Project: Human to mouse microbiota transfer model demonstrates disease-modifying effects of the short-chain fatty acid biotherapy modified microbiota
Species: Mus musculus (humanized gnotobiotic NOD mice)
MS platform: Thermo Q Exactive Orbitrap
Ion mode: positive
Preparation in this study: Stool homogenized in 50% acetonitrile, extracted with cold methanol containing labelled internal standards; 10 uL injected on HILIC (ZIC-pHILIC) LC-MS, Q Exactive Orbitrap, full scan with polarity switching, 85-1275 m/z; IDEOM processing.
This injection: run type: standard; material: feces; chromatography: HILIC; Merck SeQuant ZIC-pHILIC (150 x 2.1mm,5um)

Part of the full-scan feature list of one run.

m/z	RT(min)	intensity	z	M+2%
304.938	21.49	3.4e5	-	-
212.987	21.49	1.1e5	-	-
167.013	21.49	8.8e4	-	-
302.869	21.53	3.4e5	-	-
142.117	21.56	1.3e5	-	-
320.880	21.56	9.5e4	-	-
101.107	21.56	9.2e4	-	-
136.950	21.57	3.1e5	-	-
220.920	21.57	2.1e5	-	-
434.813	21.62	1.9e5	-	-
102.034	21.65	1.7e5	-	-
212.112	21.65	1.7e5	-	-
122.006	21.67	2.7e5	-	-
300.966	21.69	1.2e5	-	-
197.009	21.70	1.5e5	-	-
256.976	21.72	1.2e5	-	-
89.071	21.78	5.0e5	-	-
133.097	21.83	1.5e5	-	-
141.051	21.85	5.1e5	-	-
178.904	21.85	1.8e5	-	-
189.135	21.91	9.2e4	-	-
120.972	21.93	2.2e5	-	-
240.999	21.93	8.7e4	-	-
263.911	21.96	2.4e5	-	-
155.982	21.96	1.9e5	-	-
157.029	21.98	3.1e5	-	-
340.303	21.98	1.2e5	-	-
212.068	21.99	1.0e5	-	-
340.227	21.99	9.2e4	-	-
212.129	22.12	1.8e5	-	-
212.056	22.12	1.3e5	-	-
212.135	22.25	1.2e5	-	-
212.057	22.28	1.1e5	-	-
212.062	22.43	2.1e5	-	-
212.123	22.43	1.4e5	-	-
171.960	22.45	2.9e5	-	-
122.547	22.50	1.6e5	-	-
212.112	22.51	2.0e5	-	-
166.089	22.53	5.1e5	-	-
98.995	22.77	1.3e5	-	-
212.079	22.79	1.9e5	-	-
150.069	22.86	1.5e5	-	-
102.034	22.90	4.1e5	-	-
111.039	22.90	1.7e5	-	-
122.547	22.90	1.5e5	-	-
150.102	23.02	1.7e5	-	-
300.706	23.02	1.3e5	-	-
152.098	23.02	1.2e5	-	-
212.177	23.02	9.1e4	-	-
166.089	23.08	5.1e5	-	-
88.076	23.08	1.2e5	-	-
151.089	23.10	1.1e5	-	-
89.071	23.13	3.1e5	-	-
150.082	23.13	2.0e5	-	-
134.060	23.13	1.4e5	-	-
150.075	23.16	1.2e5	-	-
88.075	23.23	1.2e5	-	-
135.068	23.26	2.8e5	-	-
107.049	23.26	1.4e5	-	-
150.079	23.29	2.1e5	-	-
212.068	23.33	1.4e5	-	-
150.104	23.36	2.2e5	-	-
88.075	23.36	1.3e5	-	-
150.071	23.38	2.2e5	-	-
212.112	23.39	2.2e5	-	-
212.134	23.42	2.1e5	-	-
88.075	23.44	1.1e5	-	-
212.175	23.47	9.9e4	-	-
212.129	23.49	3.8e5	-	-
150.068	23.49	2.1e5	-	-
175.119	23.51	1.8e5	-	-
344.956	23.52	1.0e5	-	-
212.014	23.65	1.0e5	-	-
212.173	23.69	8.9e4	-	-
89.071	23.75	3.0e5	-	-
212.134	23.80	3.0e5	-	-
212.062	23.80	2.6e5	-	-
150.072	23.80	1.3e5	-	-
212.178	23.80	1.1e5	-	-
88.076	23.86	1.4e5	-	-
150.104	23.96	1.1e5	-	-
212.172	24.00	1.1e5	-	-
212.056	24.06	2.8e5	-	-
143.049	24.09	1.1e5	-	-
212.123	24.21	2.5e5	-	-
212.181	24.27	9.3e4	-	-
212.129	24.29	3.9e5	-	-
212.135	24.34	3.6e5	-	-
212.176	24.37	1.4e5	-	-
212.056	24.45	2.2e5	-	-
212.112	24.57	4.4e5	-	-
89.071	24.57	2.7e5	-	-
102.034	24.60	4.5e5	-	-
111.039	24.60	3.2e5	-	-
90.526	24.60	1.8e5	-	-
212.019	24.61	9.5e4	-	-
239.965	24.63	9.3e4	-	-
212.061	24.70	4.0e5	-	-
212.123	24.70	3.2e5	-	-
212.135	24.81	3.0e5	-	-
212.140	24.94	1.0e5	-	-
125.987	24.99	1.3e5	-	-
240.143	25.05	1.5e5	-	-
212.009	25.05	1.1e5	-	-
88.076	25.09	1.7e5	-	-
212.177	25.09	1.7e5	-	-
212.014	25.10	1.5e5	-	-
212.134	25.12	3.6e5	-	-
212.112	25.17	3.2e5	-	-
102.034	25.18	1.2e5	-	-
100.112	25.22	1.7e5	-	-
256.166	25.33	1.7e5	-	-
212.020	25.33	1.2e5	-	-
102.091	25.36	2.6e5	-	-
212.140	25.36	1.1e5	-	-
212.172	25.41	1.2e5	-	-
212.129	25.46	5.0e5	-	-
212.057	25.46	3.0e5	-	-
100.112	25.56	1.8e5	-	-
88.076	25.70	1.8e5	-	-
212.010	25.72	1.3e5	-	-
114.956	25.72	9.1e4	-	-
212.019	25.77	1.2e5	-	-
428.796	25.77	1.2e5	-	-
148.944	25.77	9.3e4	-	-
88.076	25.85	1.5e5	-	-
98.995	25.85	1.3e5	-	-
212.128	25.87	4.7e5	-	-
212.176	25.88	1.5e5	-	-
259.940	25.90	2.0e5	-	-
116.002	25.91	5.2e5	-	-
102.091	25.93	3.6e5	-	-
204.901	25.98	1.2e5	-	-
380.835	26.04	8.7e4	-	-
215.950	26.06	1.7e5	-	-
212.062	26.11	4.7e5	-	-
88.076	26.11	1.8e5	-	-
212.180	26.12	1.5e5	-	-
212.140	26.14	1.5e5	-	-
212.019	26.14	1.4e5	-	-
277.950	26.14	1.4e5	-	-
212.057	26.19	3.2e5	-	-
126.103	26.19	1.2e5	-	-
212.123	26.21	4.7e5	-	-
490.796	26.22	8.7e4	-	-
100.024	26.35	2.7e5	-	-
303.929	26.38	2.2e5	-	-
132.966	26.40	1.1e5	-	-
296.852	26.40	9.8e4	-	-
212.129	26.42	4.1e5	-	-
154.948	26.42	1.5e5	-	-
166.046	26.42	9.8e4	-	-
281.922	26.45	2.7e5	-	-
212.009	26.46	1.1e5	-	-
170.926	26.48	2.4e5	-	-
321.940	26.48	1.9e5	-	-
258.905	26.48	1.1e5	-	-
222.885	26.50	9.7e4	-	-
471.355	26.51	1.1e5	-	-
212.140	26.53	1.2e5	-	-
212.134	26.69	4.4e5	-	-
212.123	26.69	4.0e5	-	-
212.181	26.69	1.1e5	-	-
240.894	26.69	1.1e5	-	-
324.877	26.69	1.1e5	-	-
307.213	26.72	1.2e5	-	-
212.062	26.76	4.7e5	-	-
212.013	26.76	1.4e5	-	-
101.984	26.77	1.7e5	-	-
212.173	26.79	1.4e5	-	-
212.052	26.79	1.1e5	-	-
412.828	26.82	9.4e4	-	-
212.067	26.84	3.1e5	-	-
362.824	26.84	1.5e5	-	-
212.129	26.88	5.8e5	-	-
368.841	26.88	1.8e5	-	-
252.048	26.92	2.0e5	-	-
212.112	26.93	3.8e5	-	-
235.081	26.93	3.7e5	1	-
88.076	26.93	2.1e5	-	-
212.177	26.95	1.8e5	-	-
236.898	26.97	5.5e5	-	-
346.859	26.97	9.3e4	-	-
280.887	26.98	1.7e5	-	-
251.055	27.00	1.6e5	-	-
434.813	27.00	1.3e5	-	-
212.172	27.03	1.2e5	-	-
182.024	27.06	3.2e5	-	-
143.031	27.06	2.1e5	-	-
290.089	27.06	2.1e5	-	-
209.069	27.06	2.0e5	-	-
117.981	27.06	1.2e5	-	-
193.095	27.08	4.5e5	-	-
310.076	27.08	2.8e5	-	-
212.929	27.08	2.3e5	-	-
299.162	27.09	5.4e5	1	-
261.121	27.09	1.9e5	-	-
175.112	27.09	1.2e5	-	-
154.916	27.09	1.0e5	-	-
208.991	27.11	5.6e5	-	-
212.062	27.11	5.4e5	-	-
139.051	27.11	4.7e5	-	-
212.135	27.11	4.6e5	-	-
244.191	27.11	3.7e5	-	-
159.008	27.11	3.3e5	-	-
99.971	27.11	3.2e5	-	-
100.112	27.11	2.1e5	-	-
133.097	27.11	1.5e5	-	-
204.036	27.11	1.3e5	-	-
159.113	27.11	9.5e4	-	-
333.167	27.11	9.2e4	-	-
126.103	27.12	4.9e5	-	-
137.060	27.12	4.5e5	-	-
87.092	27.12	2.2e5	-	-
311.186	27.12	1.8e5	-	-
125.107	27.12	1.6e5	-	-
142.098	27.12	1.5e5	-	-
125.020	27.12	1.4e5	-	-
257.159	27.12	1.1e5	-	-
361.176	27.12	9.6e4	-	-
295.166	27.12	9.3e4	-	-
226.181	27.14	4.9e5	-	-
179.107	27.14	4.2e5	-	-
295.191	27.14	3.7e5	1	-
168.999	27.14	2.5e5	-	-
145.134	27.14	2.2e5	-	-
167.034	27.14	2.2e5	-	-
212.014	27.14	2.1e5	-	-
197.954	27.14	1.9e5	-	-
198.952	27.14	1.6e5	-	-
276.929	27.14	1.6e5	-	-
328.212	27.14	1.5e5	-	-
246.206	27.14	1.5e5	-	-
143.118	27.14	1.5e5	-	-
111.092	27.14	1.5e5	-	-
415.247	27.14	1.0e5	-	-
265.179	27.14	9.9e4	-	-
290.906	27.16	3.4e5	-	-
191.999	27.16	2.4e5	-	-
88.076	27.16	2.4e5	-	-
281.128	27.16	2.3e5	-	-
168.069	27.16	2.3e5	-	-
114.066	27.16	1.7e5	-	-
293.175	27.16	1.5e5	-	-
157.098	27.16	1.5e5	-	-
465.206	27.16	1.3e5	-	-
116.082	27.16	1.3e5	-	-
269.211	27.16	1.2e5	-	-
243.196	27.16	1.1e5	-	-
347.197	27.16	1.1e5	-	-
137.046	27.16	1.0e5	-	-
264.159	27.16	8.9e4	-	-
195.102	27.17	5.3e5	-	-
85.076	27.17	3.4e5	-	-
128.118	27.17	3.2e5	-	-
273.076	27.17	2.5e5	-	-
352.909	27.17	2.4e5	-	-
98.071	27.17	2.3e5	-	-
275.932	27.17	2.3e5	-	-
140.082	27.17	2.2e5	-	-
182.082	27.17	2.1e5	-	-
124.087	27.17	2.0e5	-	-
115.087	27.17	1.9e5	-	-
262.144	27.17	1.3e5	-	-
308.903	27.17	1.3e5	-	-
99.055	27.17	1.1e5	-	-
132.077	27.17	1.1e5	-	-
400.888	27.17	1.1e5	-	-
117.102	27.17	1.0e5	-	-
136.022	27.19	2.3e5	-	-
486.020	27.19	1.9e5	-	-
141.091	27.19	1.2e5	-	-
391.961	27.20	3.3e5	-	-
312.987	27.20	2.9e5	-	-
257.149	27.20	1.9e5	-	-
143.107	27.20	1.5e5	-	-
190.144	27.20	1.2e5	-	-
474.895	27.20	1.2e5	-	-
300.929	27.20	1.0e5	-	-
129.066	27.20	9.6e4	-	-
318.939	27.22	4.7e5	-	-
107.967	27.22	1.6e5	-	-
396.917	27.23	2.6e5	-	-
169.086	27.23	1.5e5	-	-
116.071	27.25	4.1e5	-	-
117.066	27.25	2.8e5	-	-
174.002	27.25	1.8e5	-	-
210.150	27.25	1.8e5	-	-
125.096	27.25	1.7e5	-	-
237.185	27.25	1.6e5	-	-
314.983	27.25	1.6e5	-	-
122.072	27.25	1.5e5	-	-
102.055	27.25	1.4e5	-	-
171.102	27.25	1.3e5	-	-
271.227	27.26	5.4e5	-	-
107.070	27.26	2.2e5	-	-
171.138	27.26	1.6e5	-	-
85.064	27.28	4.9e5	-	-
432.886	27.28	2.9e5	-	-
119.040	27.30	2.5e5	-	-
153.091	27.30	2.2e5	-	-
288.254	27.31	3.4e5	-	-
160.097	27.31	2.7e5	-	-
149.060	27.31	1.9e5	-	-
164.072	27.31	1.6e5	-	-
242.175	27.33	5.0e5	-	-
292.228	27.33	3.3e5	-	-
236.073	27.33	2.8e5	-	-
250.180	27.33	2.8e5	-	-
173.081	27.33	2.1e5	-	-
217.159	27.34	3.8e5	-	-
167.107	27.34	3.0e5	-	-
129.127	27.36	4.4e5	-	-
197.154	27.36	2.6e5	-	-
202.217	27.37	5.1e5	-	-
128.107	27.37	3.9e5	-	-
193.143	27.37	3.7e5	-	-
340.705	27.39	4.0e5	-	-
145.097	27.39	3.5e5	-	-
198.149	27.39	3.3e5	-	-
151.096	27.40	5.6e5	-	-
371.328	27.40	5.4e5	-	-
183.175	27.40	5.1e5	-	-
303.208	27.40	4.6e5	-	-
217.180	27.40	4.5e5	-	-
213.178	27.40	4.2e5	-	-
191.165	27.40	4.0e5	-	-
117.070	27.40	3.4e5	-	-
201.186	27.42	5.8e5	-	-
155.107	27.42	5.7e5	-	-
287.222	27.42	4.4e5	-	-
216.232	27.42	4.3e5	-	-
428.891	27.42	3.0e5	-	-
224.186	27.43	5.2e5	-	-
196.170	27.43	5.0e5	-	-
255.208	27.43	5.0e5	-	-
239.175	27.43	4.8e5	-	-
268.191	27.43	3.5e5	-	-
127.112	27.43	2.7e5	-	-
222.186	27.45	5.6e5	-	-
250.180	27.45	5.5e5	-	-
219.175	27.45	5.4e5	-	-
223.153	27.45	5.4e5	-	-
100.109	27.45	4.5e5	-	-
127.087	27.45	4.3e5	-	-
232.181	27.45	3.7e5	-	-
100.076	27.46	5.8e5	-	-
156.139	27.46	5.7e5	-	-
85.189	27.46	5.6e5	-	-
244.228	27.46	5.5e5	-	-
361.184	27.46	5.4e5	-	-
117.091	27.46	5.4e5	-	-
286.311	27.46	4.8e5	-	-
308.280	27.46	4.3e5	-	-
255.232	27.46	3.8e5	-	-
158.118	27.46	3.3e5	-	-
135.102	27.46	3.3e5	-	-
259.169	27.48	5.3e5	-	-
173.165	27.48	5.2e5	-	-
223.181	27.48	5.2e5	-	-
193.134	27.48	5.0e5	-	-
109.101	27.48	5.0e5	-	-
406.223	27.48	5.0e5	-	-
199.180	27.48	4.8e5	-	-
241.192	27.48	4.0e5	-	-
261.160	27.50	5.6e5	-	-
327.228	27.50	5.3e5	-	-
240.160	27.50	5.1e5	-	-
97.684	27.50	5.1e5	-	-
92.043	27.51	4.2e5	-	-
85.127	27.51	4.1e5	-	-
167.107	27.51	4.1e5	-	-
173.129	27.51	3.9e5	-	-
234.148	27.51	3.3e5	-	-
287.222	27.53	3.9e5	-	-
242.176	27.53	3.4e5	-	-
254.248	27.53	3.2e5	-	-
256.264	27.54	5.4e5	-	-
211.170	27.54	5.0e5	-	-
157.134	27.54	4.6e5	-	-
221.138	27.54	4.4e5	-	-
212.175	27.54	3.5e5	-	-
383.292	27.54	3.5e5	-	-
452.357	27.56	5.0e5	-	-
235.170	27.57	5.7e5	-	-
235.181	27.57	4.1e5	-	-
217.159	27.59	5.5e5	-	-
286.201	27.59	4.9e5	-	-
311.233	27.59	4.4e5	-	-
209.155	27.59	4.3e5	-	-
288.253	27.59	3.3e5	-	-
157.097	27.59	2.8e5	-	-
142.087	27.60	3.2e5	-	-
117.070	27.60	2.8e5	-	-
348.760	27.62	5.3e5	-	-
399.252	27.62	4.6e5	-	-
277.731	27.62	4.6e5	-	-
435.331	27.62	4.3e5	-	-
118.065	27.62	3.9e5	-	-
317.191	27.62	3.6e5	-	-
